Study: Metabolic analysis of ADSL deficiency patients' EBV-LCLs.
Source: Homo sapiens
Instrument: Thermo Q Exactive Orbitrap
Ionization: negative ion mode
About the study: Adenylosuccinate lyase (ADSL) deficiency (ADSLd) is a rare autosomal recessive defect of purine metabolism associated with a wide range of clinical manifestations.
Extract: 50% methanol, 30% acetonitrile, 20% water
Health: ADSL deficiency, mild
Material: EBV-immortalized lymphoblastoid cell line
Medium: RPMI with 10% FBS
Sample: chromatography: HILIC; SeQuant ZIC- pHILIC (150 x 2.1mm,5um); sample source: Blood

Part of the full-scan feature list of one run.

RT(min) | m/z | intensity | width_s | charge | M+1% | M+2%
0.10 | 143.108 | 1.2e6 | 27 | - | - | -
0.23 | 94.981 | 5.0e6 | 8 | - | - | -
0.42 | 93.035 | 4.0e6 | 25 | - | - | -
0.48 | 94.981 | 5.0e6 | 18 | - | - | -
0.58 | 101.061 | 2.5e6 | 6 | - | - | -
0.67 | 87.045 | 1.4e6 | 24 | - | - | -
0.86 | 93.035 | 3.7e6 | 23 | - | - | -
0.88 | 166.054 | 2.3e6 | 20 | - | - | -
1.03 | 93.035 | 3.9e6 | 35 | - | - | -
1.24 | 885.552 | 4.6e6 | 10 | 1 | 52 | -
1.24 | 834.531 | 2.1e6 | 9 | 1 | 61 | -
1.24 | 788.549 | 2.0e6 | 9 | 1 | 47 | 56
1.24 | 836.546 | 2.0e6 | 10 | 1 | 50 | -
1.24 | 883.536 | 1.1e6 | 10 | 1 | 52 | -
1.24 | 812.547 | 1.0e6 | 9 | 1 | 50 | -
1.24 | 786.531 | 7.4e5 | 10 | 1 | 45 | -
1.26 | 747.520 | 1.8e6 | 11 | - | - | -
1.26 | 861.552 | 7.5e5 | 9 | 1 | 50 | 26
1.28 | 293.180 | 8.5e6 | 10 | 1 | 15 | 4
1.28 | 339.200 | 2.2e6 | 10 | 1 | 21 | 5
1.28 | 748.528 | 1.5e6 | 16 | 1 | 38 | -
1.28 | 337.206 | 9.1e5 | 9 | 1 | 17 | -
1.28 | 381.232 | 7.3e5 | 10 | 1 | 18 | -
1.30 | 265.148 | 4.0e7 | 9 | 1 | 13 | 4
1.30 | 311.169 | 3.7e6 | 9 | 1 | 16 | 5
1.30 | 325.185 | 3.4e6 | 10 | 1 | 17 | 4
1.30 | 766.539 | 1.4e6 | 18 | 1 | 52 | -
1.30 | 305.216 | 1.1e6 | 10 | 1 | 18 | -
1.30 | 353.201 | 9.5e5 | 11 | 1 | 20 | -
1.30 | 764.525 | 9.4e5 | 15 | 1 | 42 | -
1.32 | 283.265 | 4.4e6 | 13 | 1 | 17 | 2
1.32 | 291.200 | 2.4e6 | 10 | 1 | 14 | 5
1.32 | 277.185 | 1.4e6 | 9 | 1 | 15 | -
1.32 | 309.174 | 1.4e6 | 11 | 1 | 16 | -
1.32 | 746.515 | 1.3e6 | 16 | - | - | -
1.32 | 297.153 | 1.1e6 | 10 | 1 | 18 | -
1.32 | 655.423 | 1.0e6 | 11 | 1 | 49 | 11
1.32 | 722.515 | 9.5e5 | 16 | 1 | 37 | -
1.34 | 255.233 | 6.2e6 | 13 | 1 | 16 | 2
1.34 | 820.573 | 5.2e6 | 22 | 1 | 50 | 15
1.34 | 277.145 | 3.3e6 | 9 | 1 | 17 | -
1.34 | 846.589 | 2.1e6 | 23 | 1 | 51 | -
1.34 | 742.541 | 8.6e5 | 19 | 1 | 51 | -
1.37 | 303.145 | 2.6e6 | 8 | 1 | 15 | -
1.37 | 792.541 | 2.4e6 | 20 | 1 | 46 | -
1.37 | 227.202 | 1.2e6 | 11 | 1 | 17 | -
1.37 | 281.249 | 1.0e6 | 82 | 1 | 18 | -
1.39 | 818.557 | 1.2e6 | 20 | 1 | 51 | -
1.41 | 374.245 | 1.2e7 | 13 | 1 | 22 | 3
1.41 | 199.170 | 1.7e6 | 9 | 1 | 15 | -
1.41 | 436.246 | 1.1e6 | 11 | 1 | 20 | -
1.43 | 395.244 | 9.4e6 | 11 | 1 | 23 | 4
1.43 | 763.563 | 1.3e6 | 17 | 1 | 47 | 19
1.49 | 333.092 | 8.9e6 | 6 | 1 | 16 | 4
1.49 | 192.049 | 4.3e6 | 6 | 1 | 10 | 4
1.49 | 289.102 | 8.4e5 | 6 | 1 | 19 | -
1.51 | 143.108 | 1.5e6 | 58 | - | - | -
1.54 | 242.176 | 1.7e6 | 6 | 1 | 13 | -
1.54 | 165.041 | 1.2e6 | 20 | - | - | -
1.56 | 123.902 | 8.7e5 | 49 | - | - | -
1.60 | 171.103 | 9.9e5 | 8 | 1 | 11 | -
1.60 | 129.092 | 9.4e5 | 67 | - | - | -
1.62 | 237.125 | 8.7e6 | 9 | 1 | 12 | -
1.64 | 190.054 | 6.9e6 | 5 | 1 | 7 | -
1.64 | 115.077 | 2.1e6 | 42 | - | - | -
1.64 | 202.109 | 1.3e6 | 4 | - | - | -
1.64 | 192.067 | 8.2e5 | 5 | - | - | -
1.66 | 101.061 | 2.7e6 | 86 | - | - | -
1.66 | 135.045 | 9.6e5 | 8 | - | - | -
1.68 | 84.009 | 9.9e5 | 68 | - | - | -
1.73 | 166.054 | 2.9e6 | 56 | - | - | -
1.73 | 169.098 | 2.8e6 | 20 | 1 | 9 | -
1.75 | 218.103 | 4.8e6 | 10 | 1 | 9 | -
1.75 | 87.045 | 1.5e6 | 90 | - | - | -
1.83 | 94.981 | 6.0e6 | 71 | - | - | -
1.87 | 75.009 | 2.7e6 | 4 | - | - | -
1.96 | 115.077 | 2.0e6 | 5 | - | - | -
1.98 | 75.009 | 5.3e7 | 5 | - | - | -
2.02 | 75.009 | 7.4e7 | 5 | - | - | -
2.02 | 93.035 | 4.4e6 | 31 | - | - | -
2.08 | 75.009 | 8.2e7 | 5 | - | - | -
2.08 | 93.035 | 4.3e6 | 5 | - | - | -
2.10 | 94.981 | 5.8e6 | 15 | - | - | -
2.12 | 75.009 | 8.2e7 | 14 | - | - | -
2.19 | 115.077 | 2.1e6 | 14 | - | - | -
2.21 | 101.061 | 2.8e6 | 11 | - | - | -
2.23 | 93.035 | 4.4e6 | 10 | - | - | -
2.27 | 100.986 | 1.9e6 | 27 | - | - | -
2.29 | 76.012 | 2.3e6 | 30 | 1 | 2 | -
2.29 | 190.054 | 1.6e6 | 7 | 1 | 8 | -
2.31 | 91.022 | 2.0e6 | 7 | 1 | 4 | 5
2.31 | 172.958 | 1.5e6 | 37 | - | - | -
2.33 | 87.045 | 1.5e6 | 4 | - | - | -
2.33 | 108.996 | 7.7e5 | 29 | - | - | -
2.35 | 75.009 | 9.8e7 | 9 | - | - | -
2.35 | 93.035 | 4.3e6 | 7 | - | - | -
2.35 | 103.999 | 7.4e5 | 73 | - | - | -
2.37 | 77.013 | 7.7e5 | 22 | - | - | -
2.39 | 87.045 | 1.5e6 | 5 | - | - | -
2.46 | 129.092 | 7.9e5 | 58 | - | - | -
